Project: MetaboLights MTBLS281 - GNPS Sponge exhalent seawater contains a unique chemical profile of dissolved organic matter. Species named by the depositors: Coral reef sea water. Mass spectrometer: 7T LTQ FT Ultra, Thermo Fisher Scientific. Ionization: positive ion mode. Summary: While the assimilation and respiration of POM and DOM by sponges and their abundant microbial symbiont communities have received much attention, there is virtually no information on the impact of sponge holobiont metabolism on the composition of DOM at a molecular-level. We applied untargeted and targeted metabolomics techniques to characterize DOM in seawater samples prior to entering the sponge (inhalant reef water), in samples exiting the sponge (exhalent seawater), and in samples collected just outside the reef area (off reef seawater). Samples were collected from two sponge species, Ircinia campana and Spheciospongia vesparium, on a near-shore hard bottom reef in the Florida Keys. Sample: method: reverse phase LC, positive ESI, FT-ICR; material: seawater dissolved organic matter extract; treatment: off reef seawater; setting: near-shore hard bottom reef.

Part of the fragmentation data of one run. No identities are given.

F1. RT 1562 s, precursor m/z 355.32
mz:
210.103,229.253,256.239,267.058,268.171,295.160,296.140,309.325,311.324,312.153,313.104,314.170,327.210,328.163,331.082,331.939,337.052,338.278
RA:
0.04,0.04,0.04,0.03,0.04,0.11,0.09,0.14,0.09,0.05,0.62,1.00,0.05,0.09,0.13,0.25,0.33,0.17

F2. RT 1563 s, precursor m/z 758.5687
mz:
311.323,363.299,408.242,411.232,421.129,490.265,493.323,504.353,511.395,516.477,522.161,630.308,678.066,704.086,722.129,727.456,740.081,741.100
RA:
0.80,0.75,0.41,0.33,0.43,0.34,0.39,0.67,0.55,0.55,0.49,0.41,0.34,0.34,0.58,1.00,1.00,0.33

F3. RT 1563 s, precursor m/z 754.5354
mz:
442.114,493.243,549.139,571.474,642.912,643.697,673.476,678.882,693.152,695.329,696.249,697.525,711.050,726.310,736.429
RA:
0.02,0.03,0.05,0.14,0.03,0.02,0.02,0.02,0.02,1.00,0.06,0.03,0.02,0.03,0.12

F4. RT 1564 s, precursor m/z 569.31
mz:
372.114,401.355,432.431,441.368,449.247,479.072,486.807,506.998,509.446,523.279,524.378,525.304,532.747,541.080,550.271,550.970,551.533,552.267
RA:
0.17,0.20,0.16,0.20,0.17,0.22,0.25,0.25,0.29,0.32,0.25,0.79,0.29,0.17,0.54,1.00,0.18,0.83

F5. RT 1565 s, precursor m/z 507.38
mz:
324.285,345.127,347.152,347.936,350.178,381.124,393.107,396.471,421.131,433.343,435.268,436.082,439.079,463.326,464.201,480.062,489.196,490.091
RA:
1.00,0.04,0.07,0.03,0.03,0.05,0.03,0.03,0.04,0.04,0.06,0.04,0.05,0.08,0.05,0.04,0.41,0.10

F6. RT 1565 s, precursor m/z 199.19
mz:
70.993,82.076,82.875,86.105,94.009,95.017,97.918,110.956,122.003,139.121,153.078,157.132,163.154,169.073,171.018,181.127,182.118,184.143
RA:
0.08,0.11,0.18,0.13,0.07,0.09,0.20,0.07,0.08,0.07,0.14,0.33,0.19,0.06,0.34,1.00,0.24,0.16

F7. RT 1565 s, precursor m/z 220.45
mz:
122.038,134.031,148.104,151.139,162.027,164.048,174.188,176.157,177.042,178.124,179.082,180.218,184.003,192.020,192.993,202.115,203.183,204.139
RA:
0.10,0.08,0.09,0.09,0.23,0.19,0.25,0.09,0.33,0.36,0.28,0.10,0.10,0.24,0.16,1.00,0.78,0.62

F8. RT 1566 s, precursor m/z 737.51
mz:
252.119,357.294,387.249,403.314,428.041,453.511,477.242,563.568,609.021,651.840,653.073,668.776,691.150,693.415,694.327,702.095,719.169,720.062
RA:
0.18,0.16,0.30,0.28,0.19,0.22,0.15,0.17,0.21,0.14,0.16,0.28,0.19,0.24,0.18,0.17,1.00,0.19

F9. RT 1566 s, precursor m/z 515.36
mz:
287.137,315.126,330.205,359.144,369.197,433.231,441.102,455.259,456.090,469.270,471.164,472.175,487.352,488.106,496.811,497.351,498.197,501.325
RA:
0.44,0.18,0.19,0.16,0.20,0.27,0.24,0.16,0.20,0.42,0.68,0.16,0.19,0.39,1.00,0.82,0.81,0.17

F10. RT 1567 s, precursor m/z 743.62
mz:
273.206,391.295,431.006,509.350,524.339,581.174,597.113,615.205,638.869,661.008,662.245,663.297,683.342,698.470,699.459,710.958,725.317,726.201
RA:
0.55,0.47,0.30,0.34,0.38,0.99,0.29,1.00,0.43,0.36,0.41,0.49,0.41,0.42,0.62,0.41,0.91,0.51

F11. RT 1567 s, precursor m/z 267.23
mz:
179.162,181.131,196.203,205.156,208.178,217.124,221.039,221.994,223.125,224.081,225.069,231.193,235.176,239.192,240.081,249.089,250.022,252.170
RA:
0.08,0.07,0.09,0.11,0.18,0.15,0.11,0.12,0.14,0.10,0.13,0.08,0.38,0.16,0.07,1.00,0.25,0.14

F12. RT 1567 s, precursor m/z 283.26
mz:
123.008,191.193,213.085,223.088,224.257,237.118,238.037,239.269,240.152,241.043,242.073,247.215,251.156,255.204,256.135,265.155,266.137,283.257
RA:
0.18,0.11,0.17,0.10,0.17,0.71,0.19,0.12,0.10,0.16,0.12,0.13,0.10,0.40,0.28,1.00,0.36,0.78

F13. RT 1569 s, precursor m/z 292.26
mz:
218.113,219.102,230.246,232.141,233.090,236.143,246.153,247.244,248.199,249.156,250.117,251.185,264.116,265.120,274.170,275.165,277.094
RA:
0.04,1.00,0.04,0.06,0.03,0.03,0.04,0.05,0.03,0.03,0.03,0.03,0.06,0.04,0.29,0.14,0.03

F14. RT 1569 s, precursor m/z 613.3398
mz:
324.077,352.229,432.183,457.025,457.998,474.894,485.422,531.278,533.296,551.138,566.656,569.344,577.260,585.600,594.721,595.363,596.098,598.302
RA:
0.16,0.18,0.51,0.16,0.18,0.16,0.14,0.55,0.20,0.18,0.24,1.00,0.24,0.15,0.92,0.79,0.71,0.15

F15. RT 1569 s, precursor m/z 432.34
mz:
293.257,316.233,331.678,345.172,357.257,372.195,378.203,386.196,388.247,389.252,391.099,396.222,404.175,405.288,409.109,413.791,414.301,415.241
RA:
0.07,0.07,0.07,0.07,0.06,0.06,0.06,0.13,0.07,0.18,0.55,0.17,0.09,0.06,0.27,0.18,1.00,0.36

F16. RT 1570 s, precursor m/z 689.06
mz:
369.184,431.100,466.196,542.331,547.302,563.102,583.426,584.637,585.432,602.129,631.503,642.298,644.486,645.254,652.365,670.183,670.956,671.736
RA:
0.43,0.57,0.32,0.46,0.35,0.26,0.57,0.62,0.41,0.32,0.36,0.78,0.47,0.40,0.28,1.00,0.44,0.33

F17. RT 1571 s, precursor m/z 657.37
mz:
442.477,501.388,521.620,527.230,529.433,539.004,555.331,570.559,596.223,611.167,613.423,614.364,621.467,627.557,629.302,639.478,640.293,648.544
RA:
0.23,0.22,0.25,0.34,0.24,0.19,0.33,0.24,0.19,0.46,0.31,0.40,0.61,0.44,0.20,0.52,1.00,0.21

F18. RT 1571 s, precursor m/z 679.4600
mz:
331.216,401.363,429.739,490.146,545.057,549.505,560.071,561.169,607.374,611.115,619.305,621.223,621.808,623.586,633.690,635.250,661.240,662.328
RA:
0.12,0.12,0.14,0.12,0.12,0.17,0.13,0.24,0.22,0.13,0.18,0.50,0.26,0.18,0.21,0.37,1.00,0.16

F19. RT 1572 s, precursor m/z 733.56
mz:
403.258,429.160,441.162,471.176,481.139,496.434,501.154,552.981,597.040,617.201,659.205,665.307,675.334,689.448,691.640,697.362,704.759,715.018
RA:
0.40,0.87,0.31,1.00,0.43,0.31,0.31,0.42,0.91,0.48,0.44,0.54,0.58,0.43,0.30,0.84,0.39,0.82

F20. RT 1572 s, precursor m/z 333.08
mz:
191.076,193.145,233.225,245.113,260.200,271.071,272.029,273.115,274.200,287.102,288.131,290.066,297.036,303.047,304.979,314.181,315.082,316.221
RA:
0.08,0.08,0.08,0.10,0.12,0.17,0.12,0.20,0.11,0.25,0.24,0.15,0.12,0.11,0.09,0.60,1.00,0.14

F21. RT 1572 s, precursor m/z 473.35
mz:
327.261,405.166,409.371,411.230,413.280,415.230,428.268,429.282,431.129,431.707,437.218,438.256,445.206,446.152,454.360,455.191,456.055,457.133
RA:
0.05,0.04,0.04,0.04,0.97,0.07,0.04,0.10,1.00,0.10,0.10,0.04,0.04,0.04,0.11,0.38,0.18,0.04

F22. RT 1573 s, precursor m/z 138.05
mz:
69.093,69.958,95.872,96.939,110.031,111.018,120.022,121.001
RA:
0.09,0.02,1.00,0.42,0.34,0.11,0.41,0.09

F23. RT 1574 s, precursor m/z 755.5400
mz:
266.164,398.384,406.171,420.948,504.836,533.509,565.164,572.039,629.348,693.584,695.429,696.379,711.064,711.572,712.431,718.146,737.269,738.126
RA:
0.07,0.08,0.06,0.08,0.06,0.05,0.05,0.09,0.17,0.06,0.34,1.00,0.07,0.06,0.05,0.05,0.12,0.12

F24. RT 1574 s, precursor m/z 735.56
mz:
232.817,349.050,395.181,406.354,407.103,411.284,433.019,523.145,589.238,630.748,654.751,663.435,689.927,690.956,691.551,698.005,699.223,717.327
RA:
0.17,0.21,0.17,0.31,0.17,0.16,0.18,0.20,0.19,0.24,0.16,0.22,0.21,0.40,0.19,0.22,0.51,1.00

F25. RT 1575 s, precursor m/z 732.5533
mz:
349.270,387.243,435.133,464.029,475.888,527.407,558.429,570.926,620.164,630.448,634.104,664.285,674.425,677.010,686.822,714.035,714.591,715.359
RA:
0.31,0.42,0.30,0.39,0.41,0.32,0.27,0.31,0.49,0.29,0.37,0.29,0.43,0.46,0.44,1.00,0.60,0.58

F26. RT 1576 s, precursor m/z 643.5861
mz:
270.305,339.180,365.012,393.369,413.317,479.305,498.413,516.934,541.522,583.194,597.164,599.538,600.397,607.280,607.873,624.405,625.381,626.236
RA:
0.23,0.19,0.28,0.22,0.20,0.21,0.20,0.19,0.18,0.33,0.16,0.27,0.38,0.46,0.41,0.28,1.00,0.22

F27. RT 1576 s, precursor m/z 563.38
mz:
287.177,336.222,373.083,402.942,408.349,409.156,429.292,467.986,486.528,491.307,505.338,518.371,519.152,520.333,527.331,534.694,545.147,546.173
RA:
0.10,0.11,0.09,0.14,0.18,0.12,0.10,0.09,0.13,0.09,0.30,0.10,0.20,0.17,0.09,0.11,1.00,0.50

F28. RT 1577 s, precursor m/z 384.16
mz:
259.176,311.126,312.162,316.375,323.255,324.221,325.023,326.187,338.313,339.034,340.157,341.357,342.166,352.349,356.229,365.447,366.195,367.048
RA:
0.09,0.08,0.23,0.10,0.10,0.20,0.14,0.12,0.27,0.24,0.30,0.18,0.17,0.11,0.14,0.10,1.00,0.52

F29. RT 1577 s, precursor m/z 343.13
mz:
205.106,240.036,242.160,257.100,272.255,283.095,284.253,285.206,287.327,297.273,298.018,299.247,301.097,313.212,315.157,324.253,325.108,326.211
RA:
0.08,0.13,0.07,0.10,0.08,0.15,0.09,0.07,0.08,0.11,0.13,0.20,0.09,0.06,0.25,0.19,1.00,0.27

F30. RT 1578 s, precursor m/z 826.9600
mz:
402.150,453.158,498.250,502.274,507.208,526.365,532.336,651.311,659.563,666.199,680.491,697.410,730.236,740.331,765.579,782.776,808.315,809.152
RA:
0.37,0.41,0.46,0.37,0.48,0.34,0.51,0.69,0.93,0.49,0.42,0.36,0.45,0.35,0.69,0.63,0.77,1.00

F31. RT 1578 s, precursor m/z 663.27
mz:
258.043,343.089,352.394,361.029,445.027,472.224,553.513,603.290,604.307,607.432,617.308,618.244,619.526,620.418,627.150,634.457,644.426,645.255
RA:
0.04,1.00,0.03,0.03,0.03,0.03,0.03,0.06,0.02,0.06,0.06,0.04,0.06,0.06,0.08,0.03,0.04,0.05

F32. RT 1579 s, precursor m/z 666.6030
mz:
273.968,327.013,347.408,367.134,386.271,469.413,500.115,536.275,539.464,545.331,564.971,602.356,620.997,623.298,631.526,639.369,648.197,649.333
RA:
0.16,0.21,0.19,0.15,0.21,0.20,0.15,0.19,0.26,0.25,0.19,0.25,0.18,0.40,0.18,0.20,1.00,0.92

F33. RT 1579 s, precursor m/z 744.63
mz:
280.102,437.218,445.138,555.092,600.174,603.392,616.219,631.651,662.522,664.419,683.931,686.398,698.974,700.702,702.239,726.207,726.873,727.428
RA:
0.20,0.15,0.32,0.16,0.18,0.19,0.26,0.20,0.23,0.17,0.18,0.24,0.18,0.24,0.21,1.00,0.46,0.20

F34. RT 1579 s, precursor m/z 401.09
mz:
198.227,275.184,327.993,333.264,341.296,342.205,343.135,346.226,355.245,356.084,357.165,359.269,364.279,365.078,372.997,382.136,383.090,384.113
RA:
0.02,0.03,0.03,0.02,0.07,0.05,1.00,0.04,0.06,0.04,0.14,0.03,0.02,0.05,0.02,0.15,0.28,0.09

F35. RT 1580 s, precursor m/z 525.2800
mz:
302.892,339.000,373.372,399.168,407.138,409.296,427.465,456.698,463.457,464.271,479.238,481.211,489.401,497.218,506.380,507.224,508.097,510.174
RA:
0.07,0.07,0.07,0.19,0.07,0.08,0.06,0.06,0.06,0.19,0.12,0.31,0.07,0.08,0.09,1.00,0.27,0.07

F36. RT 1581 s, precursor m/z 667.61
mz:
275.988,301.269,343.147,347.191,348.278,464.997,479.052,491.375,522.346,549.042,565.248,584.478,589.175,623.320,630.257,644.090,649.294,650.135
RA:
0.20,0.22,0.20,0.60,0.13,0.45,0.15,0.20,0.18,0.18,0.14,0.16,0.19,0.66,0.24,0.23,1.00,0.59

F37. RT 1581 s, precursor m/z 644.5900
mz:
325.268,343.145,384.162,443.302,463.246,475.308,482.971,517.366,563.107,564.389,565.374,598.398,600.706,601.268,609.398,616.074,626.340,627.121
RA:
0.16,0.36,0.12,0.13,0.13,0.13,0.13,0.17,0.19,0.17,0.17,0.18,0.14,0.21,0.23,0.17,1.00,0.30

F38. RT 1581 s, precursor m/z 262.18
mz:
162.128,164.215,176.102,188.224,189.103,192.068,202.126,206.122,216.045,217.129,219.270,220.183,233.136,234.114,235.242,244.173,245.126,247.171
RA:
0.09,0.09,0.09,0.11,0.06,0.06,0.06,0.10,0.18,0.07,0.09,0.24,0.09,0.16,0.09,1.00,0.24,0.18

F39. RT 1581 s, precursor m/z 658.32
mz:
391.674,454.982,473.163,493.931,517.128,526.407,563.474,579.400,598.163,608.322,613.494,614.239,615.053,622.078,629.152,630.956,640.168,640.768
RA:
0.29,0.15,0.16,0.17,0.19,0.15,0.19,0.29,0.18,0.17,0.18,0.36,0.35,0.26,0.19,0.21,1.00,0.24

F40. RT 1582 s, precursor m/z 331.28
mz:
229.270,244.180,252.993,257.054,272.153,273.242,285.149,286.138,287.209,287.987,295.134,299.028,303.215,313.239,314.297
RA:
0.02,0.02,0.02,0.03,0.03,0.04,0.05,0.04,0.03,0.03,0.04,0.02,0.04,1.00,0.07

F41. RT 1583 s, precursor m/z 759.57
mz:
281.150,333.074,347.405,371.434,377.145,381.677,420.993,425.241,504.769,523.342,633.449,652.449,711.329,715.532,716.346,723.371,741.333,742.129
RA:
0.29,0.31,0.31,0.30,0.30,0.74,0.29,0.47,0.30,0.46,0.37,0.48,0.33,0.62,0.46,0.53,1.00,0.58

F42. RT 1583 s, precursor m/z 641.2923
mz:
217.002,343.049,359.882,400.969,478.227,509.566,510.197,513.502,580.403,595.322,597.188,605.104,609.310,610.284,622.449,623.152,624.032,631.602
RA:
0.05,1.00,0.07,0.04,0.04,0.04,0.04,0.10,0.04,0.07,0.08,0.08,0.04,0.05,0.14,0.39,0.05,0.07

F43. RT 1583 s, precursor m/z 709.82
mz:
335.212,343.202,389.242,516.834,531.504,540.046,579.090,626.707,627.448,631.304,663.299,663.996,665.477,669.122,673.122,691.349,692.086,692.618
RA:
0.22,0.36,0.29,0.21,0.21,0.23,0.22,0.23,0.54,0.20,0.27,0.31,0.48,0.25,0.28,1.00,0.60,0.51

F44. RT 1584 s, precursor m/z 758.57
mz:
403.369,445.348,447.461,462.942,505.303,556.526,558.248,582.348,605.180,626.618,639.465,698.854,700.388,703.258,715.540,731.395,740.701,741.307
RA:
0.53,0.46,0.57,0.60,0.50,1.00,0.48,0.77,0.41,0.43,0.98,0.41,0.66,0.42,0.79,0.44,0.96,0.44

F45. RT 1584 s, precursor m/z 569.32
mz:
233.015,357.297,393.230,402.276,413.093,441.254,442.976,453.029,507.289,523.342,524.458,525.487,532.345,533.265,538.185,550.227,551.166,552.242
RA:
0.08,0.10,0.15,0.09,0.09,0.11,0.14,0.12,0.16,0.18,0.23,0.32,0.13,0.14,0.09,0.25,1.00,0.19

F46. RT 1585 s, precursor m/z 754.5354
mz:
342.263,418.322,469.432,532.065,548.347,549.472,561.687,571.387,681.328,694.499,695.317,696.031,698.184,710.868,718.909,723.083,736.330,737.356
RA:
0.03,0.03,0.06,0.04,0.03,0.03,0.03,0.25,0.03,0.03,1.00,0.04,0.03,0.05,0.05,0.05,0.14,0.06

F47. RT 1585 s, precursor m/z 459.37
mz:
291.119,313.050,343.123,344.236,360.249,375.170,400.201,400.931,413.113,414.096,415.209,416.261,423.223,431.167,432.217,441.206,442.069,459.368
RA:
0.09,0.09,0.25,0.08,0.07,0.07,0.10,0.34,0.20,0.07,0.17,0.08,0.09,0.14,0.16,1.00,0.41,0.36

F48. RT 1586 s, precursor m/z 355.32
mz:
282.337,295.161,296.211,309.236,310.204,311.212,312.157,313.282,314.173,323.925,325.264,327.114,328.075,330.934,332.072,337.123,338.193,355.316
RA:
0.04,0.11,0.13,0.06,0.05,0.04,0.07,0.79,1.00,0.04,0.03,0.07,0.05,0.27,0.33,0.40,0.14,0.11

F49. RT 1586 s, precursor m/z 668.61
mz:
333.281,347.173,433.298,446.100,541.267,596.557,607.477,609.389,610.047,622.915,623.417,624.157,624.748,625.440,649.900,650.405,651.189,659.828
RA:
0.38,1.00,0.61,0.43,0.50,0.33,0.34,0.35,0.38,0.32,0.52,0.49,0.58,0.32,0.36,0.80,1.00,0.56

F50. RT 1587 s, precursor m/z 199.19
mz:
80.875,82.942,94.083,95.885,97.994,111.090,120.990,122.038,124.952,129.071,138.937,140.027,153.014,167.097,171.093,181.125,181.977,184.195
RA:
0.30,0.41,0.13,0.15,0.28,0.11,0.14,0.30,0.25,0.14,0.13,0.10,0.15,0.14,0.22,1.00,0.17,0.28

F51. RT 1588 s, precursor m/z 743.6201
mz:
394.311,419.269,421.307,431.371,436.446,445.391,447.480,594.630,613.351,619.636,681.262,683.553,684.873,699.431,700.179,707.330,725.425,743.624
RA:
0.26,0.19,0.13,0.18,0.16,0.14,0.15,0.14,0.20,0.14,0.17,0.19,0.21,0.19,0.17,0.38,1.00,0.13

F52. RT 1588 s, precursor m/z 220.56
mz:
148.008,149.937,157.084,160.115,161.110,162.062,163.944,175.152,176.018,177.169,178.075,180.133,190.999,192.099,193.103,202.079,203.096,204.124
RA:
0.09,0.09,0.08,0.09,0.19,0.28,0.14,0.20,0.36,0.09,0.31,0.08,0.10,0.25,0.13,1.00,0.81,0.52

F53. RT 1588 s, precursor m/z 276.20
mz:
150.082,188.141,190.106,201.951,203.258,206.147,216.092,217.047,230.128,232.106,233.177,234.148,235.019,240.180,244.172,248.168,258.101,259.099
RA:
0.06,0.08,0.07,0.10,0.07,0.08,0.07,0.16,0.26,0.16,0.08,0.13,0.06,0.11,0.11,0.17,1.00,0.19

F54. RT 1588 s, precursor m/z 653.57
mz:
209.266,286.067,287.141,344.961,411.093,433.159,464.145,469.060,507.166,524.912,563.420,567.473,581.438,609.317,609.955,616.908,635.228,636.224
RA:
0.33,0.33,0.46,0.42,0.33,0.29,0.32,0.30,0.37,0.34,0.39,0.40,0.35,0.68,0.31,0.51,1.00,0.84

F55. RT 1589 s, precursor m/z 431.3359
mz:
246.158,357.250,359.180,360.160,369.071,371.269,372.198,373.052,374.007,385.043,386.185,387.162,388.285,389.215,394.950,404.310,413.279,414.128
RA:
0.03,0.04,0.04,0.03,0.03,0.09,0.08,0.03,0.03,0.11,0.04,0.05,0.04,0.05,0.06,0.04,1.00,0.14

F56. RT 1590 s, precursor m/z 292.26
mz:
204.134,219.193,224.110,230.055,232.169,233.183,234.152,236.167,246.074,247.117,248.207,249.055,250.176,264.162,265.200,274.182,275.125,277.262
RA:
0.03,1.00,0.03,0.06,0.05,0.03,0.03,0.03,0.06,0.05,0.05,0.05,0.07,0.06,0.03,0.35,0.10,0.03

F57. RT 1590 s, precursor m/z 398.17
mz:
271.326,276.176,314.007,324.280,336.097,338.772,352.225,353.130,354.028,355.229,356.075,362.157,369.058,370.186,379.206,380.135,381.213,389.157
RA:
0.07,0.07,0.06,0.08,0.06,0.08,0.15,0.20,0.22,0.08,0.13,0.08,0.06,0.10,0.19,1.00,0.23,0.06

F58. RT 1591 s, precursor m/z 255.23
mz:
171.155,185.150,195.076,196.081,197.065,199.176,209.211,210.077,211.037,213.035,214.203,219.169,227.126,228.094,237.155,238.201,240.087,241.215
RA:
0.09,0.07,0.06,0.08,0.07,0.06,0.10,0.07,0.06,0.08,0.06,0.25,0.13,0.12,1.00,0.17,0.09,0.08

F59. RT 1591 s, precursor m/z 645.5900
mz:
412.352,434.040,456.179,461.233,481.063,499.247,531.596,550.631,570.969,575.345,585.244,600.223,601.189,602.023,609.412,617.367,627.248,628.289
RA:
0.19,0.22,0.13,0.13,0.14,0.13,0.11,0.14,0.27,0.11,0.47,0.18,0.15,0.26,0.25,0.18,1.00,0.44

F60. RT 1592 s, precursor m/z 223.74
mz:
150.838,163.114,164.155,165.055,167.029,168.053,177.021,178.192,179.206,180.161,181.110,181.996,183.038,196.157,205.134,206.041,206.940,208.841
RA:
0.09,0.19,0.22,0.21,0.11,0.17,0.44,0.43,0.25,0.18,0.21,0.17,0.86,0.13,1.00,0.90,0.38,0.11
